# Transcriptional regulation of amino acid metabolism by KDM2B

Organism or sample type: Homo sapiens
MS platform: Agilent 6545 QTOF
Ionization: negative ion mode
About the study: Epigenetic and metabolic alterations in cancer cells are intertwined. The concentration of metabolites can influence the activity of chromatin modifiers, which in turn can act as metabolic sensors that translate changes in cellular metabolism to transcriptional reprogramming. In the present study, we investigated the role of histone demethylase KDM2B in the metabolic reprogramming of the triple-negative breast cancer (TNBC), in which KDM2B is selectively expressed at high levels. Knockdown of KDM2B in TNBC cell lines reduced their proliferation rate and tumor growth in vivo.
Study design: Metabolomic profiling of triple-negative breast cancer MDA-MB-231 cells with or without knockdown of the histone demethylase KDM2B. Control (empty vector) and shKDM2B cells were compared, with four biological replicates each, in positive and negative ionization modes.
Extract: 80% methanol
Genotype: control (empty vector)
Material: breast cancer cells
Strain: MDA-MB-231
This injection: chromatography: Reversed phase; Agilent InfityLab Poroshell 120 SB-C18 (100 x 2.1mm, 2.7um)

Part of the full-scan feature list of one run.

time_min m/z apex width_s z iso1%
10.44 454.1119 2.4e5 5 - -
10.44 116.9270 1.3e5 6 - -
10.46 345.0176 4.1e4 4 - -
10.47 245.1024 2.1e5 5 1 11
10.47 331.0221 6.3e4 11 - -
10.47 455.1143 5.1e4 4 - -
10.47 361.1506 3.8e4 5 - -
10.47 377.0437 3.8e4 4 - -
10.48 201.1127 1.1e5 6 - -
10.48 285.0163 7.5e4 68 - -
10.48 189.0352 4.1e4 5 - -
10.48 419.0166 4.2e4 71 - -
10.48 206.9877 4.1e4 14 - -
10.49 363.0287 6.3e4 147 - -
10.50 787.4123 4.0e4 4 2 107
10.50 345.0374 3.9e4 4 - -
10.51 769.4232 1.5e5 4 2 71
10.53 375.1657 1.9e5 5 1 19
10.53 188.9324 5.8e4 126 - -
10.53 160.9754 5.0e4 8 - -
10.53 377.0438 4.0e4 4 - -
10.54 301.0119 1.1e5 19 - -
10.54 317.0070 7.0e4 25 - -
10.56 526.1320 6.7e4 6 1 30
10.57 429.0200 3.9e4 9 - -
10.58 257.1390 1.1e5 14 - -
10.58 281.0057 6.1e4 30 - -
10.58 409.0139 3.9e4 15 - -
10.59 324.0171 4.0e4 90 - -
10.59 297.0166 3.9e4 5 - -
10.62 258.1707 1.0e5 5 - -
10.63 273.0170 3.3e5 220 - -
10.64 399.0091 1.2e5 218 - -
10.64 343.0220 4.3e4 67 - -
10.64 459.0480 3.5e4 7 - -
10.65 333.0179 1.4e5 140 1 12
10.65 321.0177 1.2e5 89 - -
10.65 288.9916 7.9e4 4 - -
10.65 429.0365 3.7e4 6 - -
10.66 511.1332 5.1e4 5 1 25
10.66 207.0040 4.1e4 4 - -
10.66 329.1602 4.0e4 13 - -
10.68 353.0242 9.2e4 38 1 15
10.68 680.3155 6.6e4 6 2 123
10.68 189.0352 4.7e4 4 - -
10.69 229.1440 1.4e5 6 - -
10.69 384.9940 7.2e4 90 - -
10.69 202.0377 3.9e4 8 - -
10.69 154.9915 3.9e4 154 - -
10.71 677.3448 4.1e4 4 2 83
10.71 419.0165 4.1e4 8 - -
10.73 255.0698 1.6e5 3 1 15
10.74 475.1830 9.8e4 4 1 32
10.74 526.1320 5.0e4 4 1 30
10.74 202.0186 4.2e4 9 - -
10.75 199.0970 5.7e4 5 - -
10.76 461.0073 3.6e4 6 - -
10.77 735.8652 1.0e5 5 2 65
10.78 454.1119 3.1e5 6 - -
10.78 164.9263 7.4e4 10 - -
10.80 229.0535 9.0e4 4 - -
10.80 360.2392 5.7e4 6 1 23
10.80 407.0347 3.5e4 26 - -
10.81 339.0081 1.8e5 131 - -
10.81 437.0071 4.1e4 89 - -
10.82 365.1178 1.6e5 2 1 25
10.82 760.9216 4.1e4 2 2 62
10.83 459.0473 3.9e4 8 - -
10.86 197.0023 4.0e4 8 - -
10.86 259.1184 4.0e4 8 - -
10.86 300.9917 1.0e5 7 - -
10.86 447.0273 5.7e4 11 1 20
10.86 281.0061 5.1e4 6 - -
10.88 941.4409 6.1e4 4 1 54
10.89 238.9942 2.2e5 35 - -
10.89 320.9984 1.1e5 19 - -
10.90 353.0243 9.3e4 3 - -
10.90 363.0083 6.6e4 4 - -
10.90 259.1551 5.5e4 4 - -
10.90 447.0107 3.8e4 3 - -
10.91 242.9854 7.0e4 43 - -
10.92 395.0341 6.3e4 96 - -
10.92 269.0218 5.5e4 3 - -
10.92 189.0352 4.1e4 8 - -
10.92 423.0296 3.4e4 10 - -
10.93 310.9972 1.8e5 42 - -
10.93 246.9812 1.7e5 33 - -
10.93 343.0031 7.8e4 20 - -
10.93 723.4295 6.1e4 5 1 48
10.94 254.0306 5.6e4 5 - -
10.94 441.0198 5.2e4 88 - -
10.94 508.0309 4.3e4 5 - -
10.94 409.0507 3.8e4 10 - -
10.94 476.0932 1.8e5 5 - -
10.94 292.9867 8.2e4 28 - -
10.94 317.0227 7.4e4 12 - -
10.94 490.0879 7.4e4 5 - -
10.94 376.1342 5.4e4 4 - -
10.96 321.0179 1.1e5 6 - -
10.96 284.9968 7.4e4 5 - -
